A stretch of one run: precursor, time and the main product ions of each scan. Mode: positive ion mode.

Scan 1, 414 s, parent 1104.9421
682.7704|1.000
683.7747|0.307
680.7961|0.110
664.7510|0.074
185.1651|0.069
300.3462|0.068
700.7800|0.043
107.1064|0.042
207.1480|0.042
177.1311|0.041
291.2097|0.041
366.1424|0.040
739.6219|0.040
231.1802|0.039
551.3978|0.039
681.7687|0.039
131.0632|0.039
293.2508|0.038
759.6478|0.038
684.7775|0.037
175.1553|0.036
223.1374|0.036
689.5173|0.036
943.8617|0.036
203.0710|0.036
461.2378|0.035
233.1770|0.035
216.1404|0.034
682.6702|0.034
1101.8181|0.034
373.2700|0.034
289.1998|0.033
622.5114|0.033
762.6182|0.032
661.3431|0.032
159.1538|0.031

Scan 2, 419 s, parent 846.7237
184.1114|1.000
105.0979|0.127
233.1608|0.120
135.1001|0.102
265.1915|0.099
269.2387|0.096
711.0912|0.095
724.8327|0.095
412.1625|0.092
149.1356|0.091
289.2490|0.091
357.2979|0.091
359.1989|0.091
153.1200|0.089
322.1983|0.089
189.1649|0.089
341.2675|0.086
312.1715|0.085
169.0932|0.082
276.2435|0.082
311.3116|0.082
702.0411|0.081
225.2156|0.080
745.6277|0.080
221.9903|0.079
222.1617|0.079
171.1480|0.078
207.1731|0.078
364.3206|0.078
588.5453|0.078
177.0945|0.076
430.7405|0.076
255.0710|0.075
523.4011|0.075
507.4961|0.074
513.4645|0.074

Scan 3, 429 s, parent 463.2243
299.1218|1.000
225.0889|0.847
223.1116|0.441
300.1252|0.242
226.0895|0.203
281.1076|0.174
285.0674|0.156
301.1196|0.095
227.0806|0.091
207.0741|0.080
283.0885|0.076
355.1414|0.064
224.1117|0.054
167.0861|0.053
208.0739|0.041
269.0460|0.037
282.1136|0.036

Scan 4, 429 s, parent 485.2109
485.2165|1.000
301.1200|0.588
225.0993|0.288
302.1284|0.219
223.1081|0.193
226.0889|0.192
300.1345|0.179
227.0912|0.172
299.1268|0.156
229.0657|0.140
287.0694|0.123
230.0681|0.117
219.2580|0.099
184.9223|0.096
303.1161|0.093
228.0895|0.088
360.1894|0.083
269.0493|0.081
149.1581|0.080
466.4309|0.080
282.1034|0.080
185.1368|0.078
357.1592|0.076
251.0401|0.074
333.2683|0.073
287.7373|0.072
284.2254|0.069
149.0896|0.068
224.1196|0.067
149.1249|0.066
228.1711|0.065
305.9435|0.065
109.0831|0.064
414.3615|0.064
284.1145|0.063
175.1462|0.062

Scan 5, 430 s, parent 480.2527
299.1232|1.000
225.0907|0.844
223.1078|0.675
300.1215|0.161
226.0887|0.134
224.1095|0.099
227.0860|0.098
281.1111|0.098
167.0921|0.083
301.1237|0.078
282.1054|0.077
355.1362|0.077
207.0740|0.051
371.1752|0.048
267.2138|0.044
225.2174|0.041
209.0777|0.040
257.2244|0.038
177.1225|0.037
285.0738|0.036
365.3260|0.036
213.1677|0.034
359.1224|0.034
285.1176|0.033
229.0412|0.033
259.2112|0.033
198.1795|0.033
205.7968|0.032
267.0579|0.032
300.2120|0.032
443.4338|0.031

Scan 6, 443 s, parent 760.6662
184.1127|1.000
575.6158|0.476
576.6234|0.395
161.1651|0.165
303.1795|0.138
373.2526|0.124
758.7323|0.124
285.2102|0.112
443.3716|0.109
401.2639|0.108
161.0939|0.101
263.3023|0.101
380.3386|0.100
123.1481|0.099
213.1701|0.093
621.5986|0.093
342.3062|0.092
500.4293|0.092
272.3305|0.090
287.1212|0.090
99.0721|0.086
125.0247|0.086
325.2268|0.086
548.4670|0.086
379.2384|0.085
261.1809|0.084
458.3549|0.083
365.3070|0.082
205.1331|0.080
574.6167|0.080
647.6439|0.080
273.2497|0.079
288.2138|0.079
389.3235|0.079
273.2722|0.077
311.1292|0.076

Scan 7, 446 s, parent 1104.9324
682.7703|1.000
683.7758|0.588
684.7803|0.150
680.7987|0.063
943.8759|0.058
664.7647|0.052
300.3534|0.050
282.3414|0.043
685.7750|0.036
396.2925|0.035
655.2569|0.033
1100.9265|0.033
123.1062|0.031

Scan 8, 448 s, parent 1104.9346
682.7690|1.000
683.7776|0.420
684.7737|0.103
665.7683|0.063
664.7746|0.040
201.1624|0.031

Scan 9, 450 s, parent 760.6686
184.1125|1.000
575.6180|0.458
576.6136|0.233
197.1151|0.150
185.1134|0.132
350.3331|0.121
109.0934|0.116
119.1158|0.099
757.6277|0.092
133.1254|0.085
175.1865|0.077
257.2455|0.077
337.3465|0.075
124.1077|0.071
397.3539|0.071
273.1902|0.070
301.3088|0.070
345.2695|0.070
109.1266|0.068
165.1285|0.068
341.2431|0.068
119.0849|0.067
155.1349|0.067
341.3190|0.067
167.1066|0.067
328.2576|0.067
263.2944|0.066
223.1631|0.065
177.1258|0.063
703.6576|0.063
169.1622|0.062
512.3756|0.062
695.4927|0.062
254.8727|0.061
279.1545|0.061
758.7110|0.059

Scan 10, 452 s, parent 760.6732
184.1112|1.000
575.6192|0.409
576.6188|0.240
95.0714|0.125
147.1449|0.114
109.1248|0.108
247.1881|0.100
123.1421|0.095
150.1690|0.083
287.2534|0.082
311.2522|0.081
150.1274|0.077
308.3361|0.077
682.1574|0.072
577.6608|0.072
101.0793|0.069
135.1424|0.068
143.0414|0.068
368.2222|0.068
236.2161|0.067
173.1182|0.065
217.0880|0.065
397.3179|0.063
137.1582|0.063
223.2517|0.063
309.0038|0.063
486.3527|0.063
144.1173|0.061
758.7247|0.061
205.1272|0.060
231.1887|0.060
216.2187|0.059
166.1649|0.059
699.5635|0.059
179.1372|0.058
223.1856|0.058

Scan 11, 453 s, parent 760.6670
184.1110|1.000
575.6255|0.389
576.6254|0.234
758.6226|0.162
757.6918|0.083
309.0697|0.078
577.6425|0.077
539.4462|0.076
229.1792|0.075
337.3439|0.070
521.3833|0.069
335.2190|0.068
421.3290|0.065
206.0598|0.065
184.1418|0.063
261.3045|0.063
145.1266|0.061
327.2401|0.061
127.1708|0.060
469.4018|0.060
272.2346|0.059
274.2899|0.059
285.1078|0.059
312.2361|0.059
474.3113|0.058
372.3135|0.057
299.2201|0.056
201.0823|0.056
583.4661|0.056
229.1982|0.054
265.2434|0.054
517.0928|0.054
327.1741|0.054
663.5334|0.053
199.1896|0.051
277.1597|0.051

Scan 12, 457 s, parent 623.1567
623.1575|1.000
540.1144|0.939
478.0857|0.365
558.1292|0.272
456.0804|0.217
476.0877|0.217
394.0510|0.176
332.0201|0.128
414.0587|0.106
541.1227|0.093
416.0584|0.090
290.0040|0.081
458.0730|0.065
352.0342|0.063
354.0237|0.058
330.0280|0.049
312.0136|0.049
288.0043|0.047
269.9912|0.046
291.9989|0.044
290.9864|0.044
396.0468|0.041
274.9890|0.040
353.0154|0.038
479.0725|0.037
334.0155|0.037
559.1357|0.037
374.0398|0.036
350.0351|0.036
602.1575|0.033
310.0142|0.031

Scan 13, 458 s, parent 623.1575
540.1166|1.000
623.1591|0.909
478.0856|0.376
558.1313|0.356
394.0490|0.271
456.0805|0.257
476.0936|0.226
416.0559|0.168
332.0223|0.157
414.0636|0.148
541.1206|0.114
458.0745|0.106
290.0028|0.088
352.0305|0.081
334.0174|0.059
374.0410|0.054
396.0518|0.053
354.0278|0.052
269.9935|0.050
479.0900|0.049
291.9992|0.047
288.0092|0.045
292.9857|0.044
330.0211|0.042
392.0559|0.039
312.0114|0.036
290.9913|0.035

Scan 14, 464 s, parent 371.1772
285.0683|1.000
299.1229|0.459
269.0385|0.346
267.0561|0.264
286.0641|0.243
355.1373|0.240
167.0891|0.170
303.0792|0.153
281.1108|0.124
287.0667|0.090
249.0475|0.087
305.0843|0.085
369.3221|0.075
331.2843|0.075
300.1249|0.069
271.0402|0.068
283.0828|0.065
169.0680|0.065
237.2055|0.064
251.0139|0.063
175.1815|0.059
357.1521|0.053
274.2263|0.052
239.2533|0.052
225.0889|0.050
351.4295|0.047
268.0464|0.047
168.1015|0.046
284.0887|0.046
256.2075|0.045
193.2223|0.044
313.3520|0.043
139.1022|0.042
270.0283|0.042
130.1062|0.041
282.1126|0.040

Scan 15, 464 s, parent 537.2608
285.0690|1.000
355.1434|0.916
225.0912|0.902
223.1084|0.624
299.1217|0.576
356.1454|0.312
286.0684|0.295
357.1406|0.183
300.1238|0.170
267.0570|0.169
281.1054|0.160
226.0850|0.157
287.0716|0.155
359.1023|0.113
149.0775|0.103
269.0295|0.095
207.0756|0.084
167.0904|0.084
208.0785|0.082
373.1522|0.079
224.1064|0.076
304.0780|0.069
282.1075|0.068
341.0872|0.066
371.1803|0.064
360.1071|0.057
345.0469|0.056
303.1062|0.054
284.0877|0.053
169.0930|0.052
283.0845|0.050
283.1171|0.050
270.0352|0.049
346.0402|0.049
119.1126|0.048
239.1451|0.047

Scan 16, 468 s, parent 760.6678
184.1124|1.000
575.6197|0.401
576.6146|0.199
577.6470|0.098
758.7123|0.087
156.1261|0.077
257.2827|0.069
173.1602|0.066
225.2086|0.060
757.6784|0.060
337.3527|0.058
239.2817|0.057
164.1791|0.054
176.1554|0.052
309.2330|0.052
559.5390|0.052
231.1749|0.051
287.2294|0.051
263.2968|0.050
589.6131|0.050
573.6340|0.049
597.4913|0.048
203.1792|0.047
177.1716|0.046
196.0813|0.046
186.1221|0.044
360.3242|0.044
167.1476|0.044
325.1476|0.044
744.6639|0.044
204.0987|0.043
661.5134|0.043
155.1376|0.042
173.1318|0.042
154.1570|0.041
200.1944|0.041

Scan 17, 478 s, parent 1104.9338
682.7707|1.000
683.7755|0.475
684.7791|0.150
300.3526|0.047
702.7999|0.034
664.7624|0.031

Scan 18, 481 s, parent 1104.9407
682.7726|1.000
683.7767|0.515
684.7776|0.162
680.8007|0.077
300.3516|0.068
664.7502|0.051
682.6935|0.044
406.4557|0.036
1101.9883|0.035
265.3124|0.032
681.8019|0.032
147.1432|0.031

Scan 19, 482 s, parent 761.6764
575.6234|1.000
184.1115|0.625
576.6262|0.264
350.3386|0.201
577.6218|0.190
337.3411|0.164
205.2365|0.129
758.6629|0.112
184.0818|0.092
759.6877|0.091
185.1656|0.090
701.5966|0.090
123.1437|0.084
605.5363|0.083
113.1545|0.082
133.1278|0.082
184.1507|0.081
578.6253|0.079
633.5767|0.079
221.1152|0.077
321.2234|0.077
183.1453|0.073
196.1806|0.070
313.3353|0.070
281.2029|0.069
482.1767|0.068
256.1427|0.068
271.2967|0.068
231.2624|0.066
139.1373|0.066
109.1247|0.063
119.1101|0.062
204.1850|0.062
587.4630|0.062
123.0661|0.062
474.3893|0.061

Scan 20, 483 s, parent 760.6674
184.1107|1.000
575.6172|0.442
576.6147|0.133
95.1083|0.121
123.1062|0.094
185.1138|0.085
133.1287|0.078
151.1765|0.077
147.1476|0.068
742.7046|0.068
263.3027|0.062
191.1886|0.060
127.1389|0.053
257.2109|0.052
577.6183|0.052
247.2479|0.050
216.1499|0.049
757.6676|0.049
573.5984|0.047
251.1724|0.046
304.3349|0.045
441.3528|0.045
164.1392|0.044
647.5959|0.044
267.2720|0.043
291.2226|0.042
386.3622|0.042
108.1108|0.041
657.5375|0.041
239.3002|0.041
657.6555|0.041
119.1169|0.040
375.2825|0.040
593.5238|0.040
122.1018|0.040
211.1923|0.040

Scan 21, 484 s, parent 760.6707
184.1088|1.000
575.6160|0.646
576.6228|0.204
757.6908|0.198
185.1138|0.146
95.1037|0.130
263.2970|0.116
577.6125|0.110
251.1726|0.106
239.2818|0.105
743.6899|0.099
327.2612|0.099
175.1855|0.096
288.2255|0.095
282.3348|0.093
576.5432|0.093
133.1211|0.088
250.3075|0.088
275.2993|0.087
153.1554|0.084
473.3425|0.083
292.3131|0.079
119.1137|0.078
515.4884|0.077
274.3058|0.076
104.1336|0.075
345.2781|0.075
551.2117|0.075
290.3038|0.074
148.1052|0.073
135.1444|0.072
138.9045|0.072
437.4256|0.072
165.0919|0.071
184.0796|0.071
232.1499|0.071

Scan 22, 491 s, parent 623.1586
623.1582|1.000
540.1143|0.994
478.0868|0.334
558.1298|0.283
394.0510|0.232
476.0892|0.203
456.0815|0.187
414.0612|0.174
332.0208|0.148
416.0567|0.146
352.0312|0.125
290.0020|0.090
541.1160|0.090
458.0798|0.071
396.0487|0.066
559.1320|0.061
374.0418|0.058
479.0789|0.056
290.9888|0.053
330.0277|0.051
292.0011|0.050
334.0206|0.047
310.0152|0.047
269.9959|0.046
288.0078|0.045
354.0298|0.042
312.0109|0.041
205.0182|0.039
412.0680|0.038
477.0885|0.038
247.9828|0.036
274.9865|0.035
417.0455|0.035

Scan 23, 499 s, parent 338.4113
256.3179|1.000
338.4122|0.297
256.2816|0.130
102.1143|0.101
257.3171|0.083
152.1091|0.075
116.1301|0.065
127.0987|0.064
99.0642|0.063
172.2047|0.060
134.1357|0.059
269.1455|0.057
238.1587|0.056
250.0388|0.049
185.9291|0.048
278.2038|0.036

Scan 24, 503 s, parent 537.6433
282.3373|1.000
283.3438|0.187
300.3655|0.040
505.4553|0.038
254.3066|0.036
105.0952|0.035
299.3686|0.035
151.1057|0.034
183.1209|0.032
516.4560|0.031
121.1240|0.031

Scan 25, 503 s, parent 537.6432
282.3379|1.000
283.3396|0.109
299.3671|0.077
159.1492|0.044
135.1130|0.034

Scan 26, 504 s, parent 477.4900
477.4843|1.000
171.0545|0.093
239.1636|0.087
459.4691|0.086
167.0921|0.085
157.1504|0.074
155.1341|0.072
225.1938|0.070
389.2614|0.069
156.0962|0.067
232.1784|0.062
264.1814|0.058
223.1740|0.057
147.1482|0.056
317.3189|0.056
193.1227|0.056
178.1264|0.054
144.0840|0.053
329.2449|0.053
299.1250|0.052
345.2331|0.052
369.8675|0.052
156.0558|0.051
458.3448|0.051
109.1057|0.050
394.3160|0.049
181.1521|0.048
475.2661|0.048
215.2200|0.046
263.2002|0.046
475.4616|0.046
261.2033|0.045
233.1714|0.042
147.1124|0.041

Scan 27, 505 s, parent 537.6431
282.3364|1.000
299.3674|0.145
283.3415|0.109
300.3706|0.066
447.4029|0.031
142.1125|0.030

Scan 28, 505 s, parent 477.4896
477.4872|1.000
223.1136|0.234
460.4819|0.192
221.1568|0.144
151.1077|0.143
285.0749|0.131
317.2514|0.124
184.9230|0.123
227.0852|0.121
239.1451|0.121
287.0574|0.102
192.1610|0.100
154.1346|0.098
475.4365|0.094
267.0558|0.088
159.1547|0.086
161.1293|0.086
95.0696|0.083
241.1354|0.082
299.1068|0.079
209.0563|0.077
309.3184|0.075
217.1663|0.074
413.4316|0.067
309.1739|0.065
430.3781|0.065
195.2521|0.063
432.4415|0.060
137.0879|0.060
225.0961|0.058
226.0987|0.058
355.1490|0.058
357.1414|0.057
366.9167|0.057
393.3123|0.056
431.4350|0.056

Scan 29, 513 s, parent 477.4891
477.4920|1.000
167.1061|0.134
431.4377|0.094
207.1416|0.071
461.4052|0.061
163.1789|0.055
165.1288|0.051
475.4794|0.051
171.0519|0.046
167.0672|0.046
235.1027|0.041
459.4722|0.040
171.0346|0.038
181.0813|0.038
226.1754|0.038
203.1993|0.037
211.1490|0.037
225.0870|0.037
139.0988|0.036
275.1208|0.036
347.3244|0.036
281.2456|0.035
203.1180|0.035
165.0949|0.032
199.0930|0.032
209.1540|0.032
263.2154|0.031
237.2313|0.030
167.1419|0.030
208.1227|0.030
208.1423|0.030
215.1869|0.029
236.1021|0.029
385.4260|0.029
256.3236|0.029
313.2352|0.029

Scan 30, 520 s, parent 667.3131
359.1034|1.000
622.1561|0.782
167.0913|0.500
360.1025|0.388
355.1472|0.346
239.1440|0.324
341.0907|0.273
299.1209|0.270
225.0871|0.246
361.1073|0.203
285.0656|0.145
357.1423|0.120
149.0811|0.110
431.1685|0.107
221.1344|0.102
623.1514|0.097
342.0854|0.094
267.0582|0.093
356.1559|0.092
329.1814|0.089
281.1082|0.088
147.1508|0.084
362.1028|0.083
240.1447|0.080
227.0727|0.078
429.1754|0.077
303.0758|0.070
241.1511|0.069
300.1212|0.066
665.6234|0.065
168.0922|0.063
421.0857|0.061
187.1864|0.058
551.6071|0.057
420.0962|0.055
496.3696|0.055

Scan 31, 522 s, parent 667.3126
622.1556|1.000
496.3722|0.178
623.1580|0.177
285.0691|0.117
151.1420|0.114
225.0876|0.112
608.5152|0.112
135.1422|0.111
540.1129|0.109
149.1621|0.108
153.1231|0.105
478.0871|0.105
558.1527|0.102
311.1693|0.100
495.3703|0.095
239.1467|0.093
551.6257|0.093
552.4534|0.088
361.0981|0.087
151.0664|0.085
159.1522|0.077
552.6101|0.076
177.1658|0.075
341.1004|0.075
664.5934|0.075
359.2171|0.073
355.1373|0.071
551.4744|0.071
329.1764|0.070
109.0708|0.070
164.1120|0.070
411.3879|0.070
416.0604|0.070
439.4324|0.070
107.1119|0.069
145.1321|0.069

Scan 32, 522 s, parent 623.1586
540.1169|1.000
623.1584|0.937
478.0860|0.438
558.1294|0.407
394.0512|0.282
476.0920|0.279
414.0592|0.171
456.0831|0.170
416.0583|0.131
332.0219|0.120
541.1163|0.120
290.0024|0.071
291.9970|0.068
374.0437|0.066
312.0145|0.065
290.9878|0.065
352.0335|0.061
353.0143|0.058
355.0139|0.058
479.0901|0.055
334.0206|0.050
354.0240|0.047
274.9904|0.044
269.9962|0.043
330.0299|0.043
496.1002|0.041
458.0758|0.040
396.0523|0.039
288.0098|0.036
559.1322|0.035

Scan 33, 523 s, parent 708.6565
495.3692|1.000
607.5120|0.795
551.4407|0.662
663.5824|0.482
552.4524|0.319
496.3725|0.237
608.5406|0.197
440.2974|0.188
439.2845|0.137
553.4501|0.137
664.5936|0.121
706.6185|0.107
149.1628|0.103
189.2000|0.091
118.1084|0.088
495.2751|0.088
705.6254|0.085
705.4858|0.081
201.2193|0.080
429.3064|0.077
431.1938|0.072
273.2952|0.071
331.2973|0.071
361.1031|0.069
282.3338|0.068
313.3287|0.067
480.3286|0.067
364.1159|0.066
375.1805|0.066
597.5034|0.065
203.2373|0.064
219.1878|0.064
242.2418|0.062
211.0481|0.061
459.3441|0.061
105.0952|0.060

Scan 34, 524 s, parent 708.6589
495.3612|1.000
663.5859|0.929
551.4417|0.895
607.5115|0.844
552.4493|0.435
664.5894|0.364
496.3684|0.341
608.5164|0.333
439.2898|0.313
149.1617|0.156
95.0694|0.153
187.1878|0.150
665.5801|0.148
105.0955|0.124
609.5153|0.124
135.1423|0.120
705.6158|0.118
706.6258|0.118
163.1847|0.114
613.6439|0.113
440.2964|0.110
232.2388|0.101
361.1005|0.100
156.1051|0.094
407.4184|0.094
432.1914|0.093
612.3941|0.093
215.1851|0.092
705.5726|0.092
223.1855|0.091
299.1174|0.091
553.4433|0.091
705.6777|0.091
155.1384|0.091
651.6298|0.090
99.1057|0.089

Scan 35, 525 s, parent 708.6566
551.4390|1.000
495.3642|0.890
607.5132|0.808
663.5850|0.342
664.5931|0.304
608.5157|0.212
665.5889|0.185
133.1311|0.165
497.3796|0.164
496.3656|0.160
357.1433|0.151
439.2907|0.150
393.4316|0.140
151.1039|0.135
609.5411|0.129
177.1661|0.128
285.2483|0.121
149.1239|0.120
553.4434|0.117
413.3470|0.116
198.1227|0.111
118.1068|0.109
706.6138|0.107
552.4335|0.106
166.0885|0.104
441.3511|0.104
155.1295|0.101
161.1646|0.100
165.1305|0.098
593.4910|0.098
291.2047|0.096
242.1753|0.094
261.2234|0.094
153.1251|0.093
708.6641|0.088
171.1565|0.087

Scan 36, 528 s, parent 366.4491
284.3546|1.000
285.3559|0.255
366.4483|0.105
138.1600|0.086
109.1283|0.056
199.1933|0.054
159.1579|0.049
273.1985|0.048
236.9227|0.047
285.1916|0.045
102.1105|0.044
247.1863|0.044
211.2488|0.043
250.1610|0.040
325.3783|0.038
172.2000|0.037
123.1047|0.035
204.1475|0.034
262.1620|0.034
223.9674|0.033
220.1073|0.032

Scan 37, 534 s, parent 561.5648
561.5662|1.000
251.1851|0.108
559.5480|0.102
168.1988|0.093
110.1279|0.083
255.2689|0.077
559.6300|0.077
269.2743|0.074
161.1317|0.070
559.4909|0.067
143.1163|0.062
95.1066|0.060
149.1314|0.060
157.1406|0.060
476.4213|0.058
226.1603|0.056
527.4328|0.055
309.1412|0.054
164.1358|0.052
485.5701|0.052
192.1494|0.049
151.1463|0.048
520.4135|0.048
185.1669|0.046
298.1622|0.046
233.0827|0.045
516.4247|0.045
265.1580|0.043
469.3860|0.043
475.4016|0.041
225.1495|0.041
267.2101|0.039
513.4832|0.038
320.2259|0.038
310.3689|0.037
153.1185|0.036

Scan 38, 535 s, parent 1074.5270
355.1437|1.000
371.1790|0.587
299.1219|0.495
429.1775|0.345
357.1392|0.262
445.2100|0.226
359.1039|0.217
356.1434|0.194
372.1740|0.189
373.1706|0.167
430.1789|0.154
223.1116|0.152
360.1042|0.134
431.1735|0.111
361.1028|0.097
446.2116|0.091
297.1436|0.078
224.1122|0.077
281.1081|0.075
149.0749|0.069
285.0710|0.068
374.1609|0.065
503.2055|0.061
300.1177|0.059
167.0893|0.057
447.2151|0.047
341.0909|0.046
448.2089|0.042
239.1450|0.040
225.0950|0.038
415.1155|0.036
147.0967|0.035
301.1206|0.035
303.0815|0.033
520.2451|0.033
302.1234|0.032

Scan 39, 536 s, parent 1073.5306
355.1436|1.000
371.1786|0.523
429.1826|0.375
356.1432|0.314
359.1025|0.302
299.1232|0.275
445.2121|0.211
372.1775|0.190
373.1684|0.180
430.1748|0.152
503.2151|0.128
357.1393|0.124
239.1447|0.101
285.0689|0.100
297.1443|0.098
225.0902|0.097
431.1777|0.093
446.2175|0.092
167.0906|0.087
223.1091|0.077
361.1056|0.074
341.0894|0.071
300.1244|0.063
447.2097|0.063
281.1097|0.060
432.1831|0.053
360.0975|0.050
286.0686|0.048
374.1678|0.046
358.1468|0.046
415.1285|0.045
221.1295|0.044
224.1122|0.040
240.1472|0.039
358.1241|0.036
342.0938|0.035

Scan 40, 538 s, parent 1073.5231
355.1439|1.000
371.1808|0.458
429.1776|0.404
359.1019|0.371
356.1444|0.366
299.1253|0.359
357.1422|0.194
372.1767|0.183
445.2155|0.158
430.1774|0.147
373.1702|0.147
223.1111|0.142
431.1770|0.136
167.0908|0.127
239.1421|0.101
374.1627|0.085
300.1289|0.082
503.2067|0.076
149.0766|0.075
297.1403|0.075
281.1073|0.070
360.1053|0.070
415.1219|0.068
301.1204|0.059
361.0995|0.056
225.0936|0.053
446.2130|0.053
504.2096|0.053
285.0717|0.048
342.0846|0.040
447.2017|0.038
221.1314|0.037
505.2166|0.036
358.1351|0.036
286.0726|0.035
375.1691|0.035

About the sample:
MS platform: maXis
Method: maXis Q-TOF, C18, positive ESI
Run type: blank
Study: 3DAtta texana fungus garden
Keywords: Atta texana, Fungus-growing Atta texana
